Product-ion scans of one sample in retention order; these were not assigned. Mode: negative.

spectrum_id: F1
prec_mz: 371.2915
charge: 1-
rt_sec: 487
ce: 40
mass_to_charge: [112.985, 138.929, 161.093, 166.925, 174.957, 223.030, 226.220, 234.913, 300.977, 301.010, 309.295, 330.988, 350.993, 371.291]
y: [9, 10, 9, 17, 7, 13, 14, 8, 10, 6, 22, 6, 9, 100]

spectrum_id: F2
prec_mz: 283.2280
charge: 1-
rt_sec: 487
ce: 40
mass_to_charge: [60.963, 128.997, 156.992, 194.990, 202.995, 214.996, 216.170, 216.992, 242.988, 262.997, 268.040, 271.229, 283.232]
y: [5, 7, 6, 16, 9, 15, 61, 19, 11, 15, 8, 6, 100]

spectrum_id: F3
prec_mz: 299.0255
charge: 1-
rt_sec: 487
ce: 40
mass_to_charge: [94.925, 150.990, 183.141, 184.144, 190.994, 218.990, 237.222, 238.997, 259.003, 266.968, 278.991, 280.240, 281.213, 282.995]
y: [7, 21, 10, 19, 7, 7, 100, 14, 11, 18, 32, 11, 55, 60]

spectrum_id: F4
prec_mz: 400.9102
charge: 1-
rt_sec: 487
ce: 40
mass_to_charge: [96.960, 112.984, 194.082, 214.884, 265.151, 265.220, 272.998, 301.004, 321.007, 333.205, 340.992, 355.185, 361.008, 381.000]
y: [5, 17, 4, 4, 9, 5, 4, 6, 4, 100, 5, 7, 4, 5]

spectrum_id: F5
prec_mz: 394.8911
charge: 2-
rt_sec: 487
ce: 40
mass_to_charge: [62.423, 78.958, 84.051, 102.948, 112.985, 146.938, 174.957, 190.928, 214.288, 214.314, 258.918, 265.149, 300.996, 375.018]
y: [17, 34, 8, 63, 10, 83, 9, 100, 95, 18, 17, 15, 28, 10]

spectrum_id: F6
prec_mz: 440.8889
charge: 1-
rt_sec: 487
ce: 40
mass_to_charge: [91.945, 133.903, 146.960, 166.906, 174.955, 185.212, 300.970, 301.013, 304.914, 322.185, 371.119, 372.281, 396.300, 427.482]
y: [7, 8, 72, 9, 100, 8, 27, 26, 98, 9, 8, 13, 10, 9]

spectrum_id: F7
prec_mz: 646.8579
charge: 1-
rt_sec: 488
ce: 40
mass_to_charge: [54.725, 62.392, 63.467, 98.455, 101.591, 216.170, 239.490, 300.981, 301.016]
y: [9, 16, 11, 10, 11, 100, 11, 28, 11]

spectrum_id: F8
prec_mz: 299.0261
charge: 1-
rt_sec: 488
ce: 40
mass_to_charge: [94.925, 150.978, 150.988, 184.144, 190.994, 218.988, 237.222, 238.996, 266.967, 278.991, 280.239, 281.213, 282.995, 299.030]
y: [11, 8, 34, 14, 8, 9, 100, 15, 23, 25, 14, 48, 78, 100]

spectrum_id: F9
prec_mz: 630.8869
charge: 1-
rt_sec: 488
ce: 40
mass_to_charge: [126.924, 205.238, 213.749, 257.249, 273.004, 300.956, 301.008]
y: [67, 79, 61, 62, 71, 82, 100]

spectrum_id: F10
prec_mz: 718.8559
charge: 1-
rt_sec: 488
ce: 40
mass_to_charge: [56.073, 71.980, 110.025, 119.010, 174.957, 216.241, 216.267, 300.966, 301.001]
y: [13, 12, 15, 14, 16, 100, 26, 17, 27]

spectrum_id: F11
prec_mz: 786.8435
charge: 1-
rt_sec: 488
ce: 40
mass_to_charge: [228.874, 301.003, 323.812, 710.297]
y: [18, 100, 17, 28]

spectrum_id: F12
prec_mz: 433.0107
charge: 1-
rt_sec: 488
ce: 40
mass_to_charge: [52.956, 78.959, 112.986, 152.997, 160.976, 214.228, 214.255, 284.979, 297.250, 300.972, 301.011, 365.232, 433.009]
y: [11, 20, 52, 19, 18, 94, 100, 18, 49, 26, 26, 74, 46]

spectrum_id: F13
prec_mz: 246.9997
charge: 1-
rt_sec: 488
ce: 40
mass_to_charge: [110.974, 123.153, 128.996, 140.996, 150.953, 176.999, 178.950, 178.966, 178.992, 199.001, 206.987, 226.993, 238.121, 247.001]
y: [67, 7, 11, 10, 41, 7, 48, 13, 35, 23, 35, 42, 7, 100]

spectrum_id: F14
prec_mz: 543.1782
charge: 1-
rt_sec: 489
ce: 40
mass_to_charge: [112.985, 180.974, 210.977, 238.019, 271.228, 300.969, 301.012, 327.116, 339.215, 407.207, 541.188]
y: [100, 10, 8, 9, 56, 32, 34, 9, 79, 11, 8]

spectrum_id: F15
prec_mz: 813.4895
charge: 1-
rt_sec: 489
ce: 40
mass_to_charge: [62.463, 72.342, 76.845, 110.559, 123.420, 300.996, 473.131, 711.015]
y: [33, 15, 15, 15, 15, 100, 23, 29]

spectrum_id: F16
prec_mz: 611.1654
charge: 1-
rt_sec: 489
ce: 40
mass_to_charge: [55.076, 112.986, 216.213, 230.025, 300.978, 301.016, 339.221]
y: [9, 19, 100, 10, 20, 19, 11]

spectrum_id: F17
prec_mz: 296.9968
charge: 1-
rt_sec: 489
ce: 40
mass_to_charge: [92.928, 149.010, 160.977, 169.123, 183.011, 183.138, 184.021, 216.205, 228.992, 256.988, 276.994, 279.233, 295.233, 296.994]
y: [9, 6, 14, 23, 24, 100, 8, 11, 10, 10, 8, 95, 11, 26]

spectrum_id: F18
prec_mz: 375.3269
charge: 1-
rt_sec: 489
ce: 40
mass_to_charge: [81.033, 102.956, 122.038, 300.994, 331.338, 333.317, 375.327]
y: [2, 2, 1, 1, 1, 6, 100]

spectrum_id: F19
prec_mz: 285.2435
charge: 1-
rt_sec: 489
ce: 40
mass_to_charge: [78.958, 120.961, 148.957, 178.994, 215.270, 216.945, 216.992, 239.241, 244.988, 264.994, 267.233, 283.233, 285.244]
y: [1, 2, 5, 1, 4, 1, 1, 2, 2, 2, 2, 1, 100]

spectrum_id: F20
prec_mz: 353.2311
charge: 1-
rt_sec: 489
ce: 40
mass_to_charge: [96.960, 120.962, 148.957, 216.943, 239.240, 264.991, 266.989, 285.210, 285.244, 292.989, 300.968, 301.010, 305.213, 312.991]
y: [7, 8, 24, 14, 3, 3, 3, 8, 100, 3, 5, 9, 3, 3]

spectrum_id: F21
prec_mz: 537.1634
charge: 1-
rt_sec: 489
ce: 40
mass_to_charge: [112.984, 125.097, 146.961, 174.957, 187.101, 199.979, 248.964, 265.151, 293.219, 300.984, 333.139, 333.210, 355.181, 401.193]
y: [100, 23, 20, 54, 19, 19, 44, 31, 26, 49, 26, 54, 77, 40]

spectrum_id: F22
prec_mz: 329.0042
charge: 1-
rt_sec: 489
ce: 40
mass_to_charge: [90.933, 146.923, 192.930, 229.091, 240.991, 268.986, 271.229, 288.996, 300.989, 308.996]
y: [24, 22, 16, 13, 28, 21, 28, 49, 100, 32]

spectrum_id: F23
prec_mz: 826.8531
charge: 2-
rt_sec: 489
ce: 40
mass_to_charge: [203.744, 279.233, 300.990, 399.199, 609.646, 710.610, 766.536, 975.669]
y: [17, 76, 96, 18, 21, 19, 100, 16]

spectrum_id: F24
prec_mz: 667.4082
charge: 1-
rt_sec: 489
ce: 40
mass_to_charge: [77.063, 300.977, 301.032, 519.928]
y: [26, 100, 26, 33]

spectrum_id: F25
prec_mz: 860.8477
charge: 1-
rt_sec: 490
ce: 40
mass_to_charge: [216.041, 216.068, 261.964, 301.003, 484.211, 552.115]
y: [77, 100, 18, 49, 17, 19]

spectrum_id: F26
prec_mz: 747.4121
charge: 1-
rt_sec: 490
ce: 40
mass_to_charge: [78.958, 149.097, 152.996, 180.000, 221.121, 255.236, 279.233, 280.239, 281.248, 301.001, 555.343, 659.870, 710.690]
y: [20, 18, 28, 16, 55, 53, 18, 33, 100, 89, 16, 17, 27]

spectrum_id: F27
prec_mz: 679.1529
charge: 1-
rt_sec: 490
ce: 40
mass_to_charge: [92.987, 112.985, 175.040, 177.206, 300.963, 301.006, 553.592]
y: [17, 25, 18, 19, 37, 100, 20]

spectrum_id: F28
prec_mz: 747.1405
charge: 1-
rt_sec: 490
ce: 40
mass_to_charge: [78.959, 152.997, 171.007, 213.840, 221.121, 255.233, 256.239, 279.234, 280.236, 281.248, 300.999, 402.843, 444.137]
y: [22, 22, 6, 100, 23, 44, 24, 54, 37, 33, 26, 7, 6]

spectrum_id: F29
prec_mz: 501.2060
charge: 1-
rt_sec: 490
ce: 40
mass_to_charge: [112.986, 132.981, 160.977, 228.968, 297.161, 297.246, 300.976, 301.018, 365.235, 389.250]
y: [72, 22, 25, 20, 22, 43, 100, 31, 43, 22]

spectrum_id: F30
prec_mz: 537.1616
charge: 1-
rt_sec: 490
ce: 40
mass_to_charge: [112.985, 125.098, 146.962, 174.958, 248.963, 265.150, 300.977, 333.140, 333.211, 355.180, 401.140, 401.188, 423.171, 469.178]
y: [97, 26, 34, 54, 26, 27, 21, 29, 40, 100, 18, 71, 24, 22]

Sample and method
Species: Triticum aestivum
Instrument: Thermo Q Exactive HF-X Orbitrap
Preparation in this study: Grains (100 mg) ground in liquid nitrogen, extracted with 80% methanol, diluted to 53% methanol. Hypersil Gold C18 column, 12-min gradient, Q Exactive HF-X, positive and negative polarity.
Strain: Zhengmai 7698
Method: negative polarity, C18
Extract: 80% methanol
Material: grain
Run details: chromatography: Reversed phase; Thermo Hypersil GOLD C18 (100 x 2.1mm, 1.9um)
Study: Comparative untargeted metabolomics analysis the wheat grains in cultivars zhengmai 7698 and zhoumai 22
